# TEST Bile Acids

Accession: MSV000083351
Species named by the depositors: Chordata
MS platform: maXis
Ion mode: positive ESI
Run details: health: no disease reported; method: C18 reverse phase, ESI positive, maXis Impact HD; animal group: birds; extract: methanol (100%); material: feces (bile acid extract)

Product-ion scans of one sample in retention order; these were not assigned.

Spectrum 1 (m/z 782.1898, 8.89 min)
major, >10%: 167.053,184.073,223.064,225.052,299.058,300.064,301.063,302.058,355.069,356.076,357.068,359.023,361.030,374.100,431.089,782.187 | minor, <10%: 186.075,224.063,227.033,227.126,285.007,358.069,359.066,362.020,372.103,373.075,375.085,430.082

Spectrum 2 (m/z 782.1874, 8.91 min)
major, >10%: 184.072,185.075,361.024,782.191 | minor, <10%: 99.084,99.115,123.118,133.099,155.031,157.088,163.075,192.137,221.172,223.055,225.059,227.124,295.235,299.057,313.272,355.065,356.072,357.059,360.021,362.024,371.104,468.301,619.517,779.572

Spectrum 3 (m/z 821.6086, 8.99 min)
major, >10%: 184.071,565.373,633.507,821.609 | minor, <10%: 227.127,309.212,339.247,523.369,564.357,565.338,819.596

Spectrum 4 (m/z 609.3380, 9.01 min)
major, >10%: 607.486,609.339 | minor, <10%: 95.086,97.066,110.104,111.043,184.069,225.117,227.107,254.149,280.266,283.172,311.258,339.292,370.349,575.503,606.491,607.600

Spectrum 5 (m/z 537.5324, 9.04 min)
major, >10%: 281.300,282.278,283.278,299.303 | minor, <10%: 121.104,179.144,223.066,253.044,284.293,360.105,535.313

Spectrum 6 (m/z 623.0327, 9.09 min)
major, >10%: 393.971,413.977,415.972,455.988,475.995,477.989,540.006,541.009,558.016,623.032 | minor, <10%: 289.945,291.939,329.956,331.954,333.952,351.962,395.969,457.983,478.988,559.016

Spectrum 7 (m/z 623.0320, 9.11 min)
major, >10%: 393.970,413.979,415.973,455.988,475.993,477.990,540.006,541.008,558.017,623.032 | minor, <10%: 289.945,290.926,331.954,351.959,373.965,457.983,478.988

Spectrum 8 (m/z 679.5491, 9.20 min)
major, >10%: 339.250,679.550 | minor, <10%: 109.102,148.119,153.158,213.111,233.152,246.137,340.246,395.270,509.250,664.437,677.507

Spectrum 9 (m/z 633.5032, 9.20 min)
major, >10%: 319.225,631.490,633.499 | minor, <10%: 109.100,189.168,193.126,211.092,218.096,291.196,320.232,321.245,374.211,378.263,631.572

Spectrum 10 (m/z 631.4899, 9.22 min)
major, >10%: 631.491 | minor, <10%: 145.111,193.126,205.196,208.132,265.199,319.217,320.230,375.247,425.403,427.201,629.466,629.495,629.569

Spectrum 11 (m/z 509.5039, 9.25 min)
major, >10%: 226.216,227.219,253.262,254.246,255.250,256.260,282.279,283.283,310.311,311.314 | minor, <10%: 125.084,225.228,228.225,271.275,281.293,299.309,300.309,327.335,339.096

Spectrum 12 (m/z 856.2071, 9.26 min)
major, >10%: 167.057,223.062,285.008,287.006,299.062,300.062,301.057,302.060,355.072,356.072,357.067,358.069,359.032,360.030,361.027,371.107,373.101,374.087,856.210 | minor, <10%: 168.054,225.065,226.046,230.138,286.008,297.083,372.104,431.103,432.087

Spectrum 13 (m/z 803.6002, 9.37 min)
major, >10%: 184.075,785.599,803.602 | minor, <10%: 209.084,211.091,249.110,264.241,280.232,321.243,482.394,484.365,505.342,506.354,507.390,509.375,547.356,548.359,597.492,615.510,616.506,636.522,785.459,801.590

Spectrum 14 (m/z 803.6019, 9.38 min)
major, >10%: 184.074,227.131,505.347,547.352,615.495,803.602 | minor, <10%: 96.051,185.075,198.219,207.111,211.088,213.113,321.245,430.315,470.356,483.374,506.355,529.334,548.353,616.496,633.509,635.519,722.527,785.598,786.583,801.584,801.630

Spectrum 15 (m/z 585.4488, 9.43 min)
major, >10%: 177.124,280.268,310.308,558.014,583.439,583.497,585.449 | minor, <10%: 136.974,182.081,207.103,222.128,229.176,245.232,282.283,308.289,311.317,325.318,327.341,333.164,476.002,559.029

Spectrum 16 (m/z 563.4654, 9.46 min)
major, >10%: 163.115,209.117,219.175,237.115,238.115,247.164,265.174,281.295,282.277,293.174,299.311,310.313,311.311 | minor, <10%: 149.095,165.093,181.122,191.104,195.137,210.122,219.103,248.175,266.186,275.167,283.282,309.324,461.393,478.392,517.457

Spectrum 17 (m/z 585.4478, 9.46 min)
major, >10%: 282.284,558.017,585.451 | minor, <10%: 109.099,177.131,256.138,264.268,281.263,308.293,455.979,476.002,583.486

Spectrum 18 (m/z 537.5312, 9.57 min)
major, >10%: 281.297,282.280,283.281,299.305 | minor, <10%: 125.099,135.115,149.133,153.067,175.020,225.039,253.038,261.137,267.198,281.266,283.161,364.172,371.164,497.287,537.539

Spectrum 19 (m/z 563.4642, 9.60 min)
major, >10%: 109.103,181.052,191.110,207.100,209.119,210.120,237.112,238.115,281.296,282.279,299.304,309.327,310.311,327.336,561.357 | minor, <10%: 97.027,135.080,153.063,167.080,168.099,185.095,189.167,203.108,231.138,291.159,303.062,311.313,560.523

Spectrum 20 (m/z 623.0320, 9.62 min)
major, >10%: 331.952,393.970,413.977,415.972,455.988,475.992,477.989,540.006,541.009,558.017,623.032 | minor, <10%: 287.948,289.942,290.927,291.940,311.945,329.957,333.948,351.960,353.959,395.965,457.980,478.985

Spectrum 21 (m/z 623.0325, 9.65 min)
major, >10%: 331.954,393.970,413.975,415.971,455.988,475.993,477.991,540.005,541.008,558.017,623.031 | minor, <10%: 287.947,289.943,329.956,351.960,353.957,373.965,395.966,457.982,478.988,494.001

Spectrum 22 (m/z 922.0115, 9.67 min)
major, >10%: 299.061,355.070,356.070,922.010 | minor, <10%: 223.063,225.048,281.051,303.022,309.165,357.070,359.031,361.027,371.102,373.081,374.086,429.093,445.121,677.966,790.001,790.987,919.679

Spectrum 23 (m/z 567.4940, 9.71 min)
major, >10%: 281.298,282.279,283.285,310.311,311.310,567.496 | minor, <10%: 111.045,185.987,231.122,299.303,309.325,311.263,319.022,327.339,564.371,564.627

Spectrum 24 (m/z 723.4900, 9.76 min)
major, >10%: 439.203,495.266,496.269,551.328,552.331,607.390,608.394,663.453,664.457,685.434,686.438 | minor, <10%: 383.139,440.205,497.274,553.338,609.394,665.462

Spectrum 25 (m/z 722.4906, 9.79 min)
major, >10%: 439.203,495.265,496.269,551.329,552.333,607.391,608.394,663.454,664.458,685.435 | minor, <10%: 383.138,440.207,497.272,553.334,609.402,665.460

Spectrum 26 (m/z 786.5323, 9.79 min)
major, >10%: 124.087,125.081,495.266,496.265,551.331,552.330,607.393,608.392,663.452,664.457 | minor, <10%: 123.093,184.072,439.204,440.206,497.275,553.329,609.396

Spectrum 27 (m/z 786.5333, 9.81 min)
major, >10%: 124.088,125.084,184.074,495.270,496.262,551.332,607.392,608.389,663.453 | minor, <10%: 120.081,209.072,210.129,313.269,439.202,538.441,552.342,553.345,559.530,609.404,664.458,665.458,705.971,783.193,784.127

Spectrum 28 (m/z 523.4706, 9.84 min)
major, >10%: 523.469 | minor, <10%: 119.958,327.344,341.267,350.962

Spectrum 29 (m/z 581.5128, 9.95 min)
major, >10%: 581.507 | minor, <10%: 117.960,133.090,162.131,165.163,239.144,283.278,547.464,579.485,579.524

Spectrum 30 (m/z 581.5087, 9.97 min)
major, >10%: 581.511 | minor, <10%: 115.965,120.089,139.138,151.075,197.070,214.104,280.266,282.277,298.283,324.287,376.172,578.653,579.505

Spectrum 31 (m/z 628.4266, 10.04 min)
major, >10%: 211.026,249.076,263.069,265.056,265.082,279.060,311.076,320.092,322.074,333.106,353.129,375.145,529.314,530.330,531.324,532.323,571.360,572.375,573.373,574.373,585.381,587.387,588.402,589.401,590.398,605.405,606.406,625.542

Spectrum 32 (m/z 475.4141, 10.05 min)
major, >10%: 107.049,149.060,163.111 | minor, <10%: 108.051,109.053,115.966,121.063,150.065,164.114,191.009,205.123,206.126,251.049,473.362

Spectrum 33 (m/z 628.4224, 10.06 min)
major, >10%: 249.075,265.068,311.077,319.117,320.096,325.091,336.122,338.100,351.110,488.279,529.322,530.319,532.321,543.332,571.365,572.374,573.371,574.373,585.379,586.385,587.387,588.403,589.397,605.406,625.541 | minor, <10%: 249.040,327.099,575.367

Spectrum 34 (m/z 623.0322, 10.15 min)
major, >10%: 331.953,393.972,413.979,415.974,455.988,475.995,477.990,540.007,541.010,558.017,623.032 | minor, <10%: 287.947,289.943,290.930,291.939,329.959,351.961,353.956,395.971,411.983,457.985,476.994,559.022

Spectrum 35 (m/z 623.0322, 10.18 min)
major, >10%: 393.970,413.978,415.972,455.988,475.993,477.990,540.006,541.011,558.016,623.033 | minor, <10%: 269.937,287.947,289.946,290.925,291.940,329.957,331.954,351.959,353.956,457.983,478.993,559.012

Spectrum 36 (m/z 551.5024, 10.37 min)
major, >10%: 551.502 | minor, <10%: 107.052,133.979,282.279,299.308,323.139,369.300

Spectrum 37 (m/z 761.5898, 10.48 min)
major, >10%: 211.097,505.351,761.585 | minor, <10%: 173.045,184.074,186.945,190.057,283.290,289.083,313.124,635.515

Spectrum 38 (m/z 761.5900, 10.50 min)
major, >10%: 211.093,505.353,761.589 | minor, <10%: 98.074,109.106,132.008,158.990,184.070,209.083,212.101,213.095,239.235,249.119,250.113,269.981,279.146,319.197,437.203,449.315,476.435,478.267,483.368,506.355,507.351,551.498,552.504,573.462,574.490

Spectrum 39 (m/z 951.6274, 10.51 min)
major, >10%: 317.154,951.623 | minor, <10%: 319.154,374.218,383.024,413.149,429.271,430.279,907.979

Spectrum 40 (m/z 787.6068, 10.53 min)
major, >10%: 211.095,531.366,787.605 | minor, <10%: 184.073,209.081,240.053,483.365,505.382,506.346,528.337,577.487,577.526,599.489,784.554

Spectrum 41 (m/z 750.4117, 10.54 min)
major, >10%: 709.380,710.385,711.380,712.381 | minor, <10%: 653.304,693.353,694.357,713.385

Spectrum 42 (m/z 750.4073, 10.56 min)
major, >10%: 709.380,710.385,711.378,712.382 | minor, <10%: 693.351,695.345,713.391,750.407

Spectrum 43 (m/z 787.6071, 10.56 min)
major, >10%: 184.072,211.094,505.347,787.608 | minor, <10%: 124.086,175.027,217.088,227.131,271.159,531.373,532.366,578.519,709.374,748.526

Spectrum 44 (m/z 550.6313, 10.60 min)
major, >10%: 298.344,550.627 | minor, <10%: 223.096,547.346

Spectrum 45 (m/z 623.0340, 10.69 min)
major, >10%: 331.953,393.971,413.977,455.985,475.991,477.989,540.007,541.003,558.018,623.033 | minor, <10%: 204.974,267.942,269.936,274.928,289.941,290.932,309.950,311.953,333.954,349.967,351.960,353.957,373.966,415.977,457.983,478.995,494.004,559.013

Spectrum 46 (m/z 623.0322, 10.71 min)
major, >10%: 331.954,393.970,413.977,415.973,455.990,475.993,477.988,540.006,558.018,623.032 | minor, <10%: 125.992,204.971,267.937,274.933,287.948,289.943,290.927,291.941,333.947,349.971,351.962,353.961,391.969,416.964,456.990,457.981,541.013,621.421

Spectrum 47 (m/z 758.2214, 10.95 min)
major, >10%: 149.046,167.054,225.043,239.098,240.095,241.090,281.048,285.002,299.063,300.061,355.069,356.079,359.028,415.035,417.034,429.089,503.106 | minor, <10%: 226.048,282.053,295.103,344.976,360.024,361.027,373.082,416.035,430.097,504.118,505.109

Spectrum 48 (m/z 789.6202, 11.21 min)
major, >10%: 211.091,533.380,789.622 | minor, <10%: 124.077,125.097,151.155,156.992,190.044,228.135,291.048,317.058,412.952,505.345,579.534,601.531,705.992,786.697

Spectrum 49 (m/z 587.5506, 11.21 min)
major, >10%: 115.964,587.547 | minor, <10%: 124.043,150.980,193.122,200.976,226.008,285.109,371.161,476.004

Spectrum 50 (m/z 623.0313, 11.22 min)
major, >10%: 331.949,351.961,353.954,393.974,415.973,455.991,457.986,475.996,477.990,540.008,541.002,558.015,623.033 | minor, <10%: 167.999,246.919,267.945,290.930,310.015,329.956,332.936,333.952,352.952,413.982,414.973,416.969,478.987,542.008,621.421

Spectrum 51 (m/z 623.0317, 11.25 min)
major, >10%: 289.942,331.948,353.957,354.943,393.969,413.975,455.992,475.995,477.989,540.007,558.013,623.034 | minor, <10%: 125.988,272.940,287.953,290.928,291.945,309.953,329.958,351.948,395.964,415.959,457.984,476.996,478.988,541.006,602.022,621.421
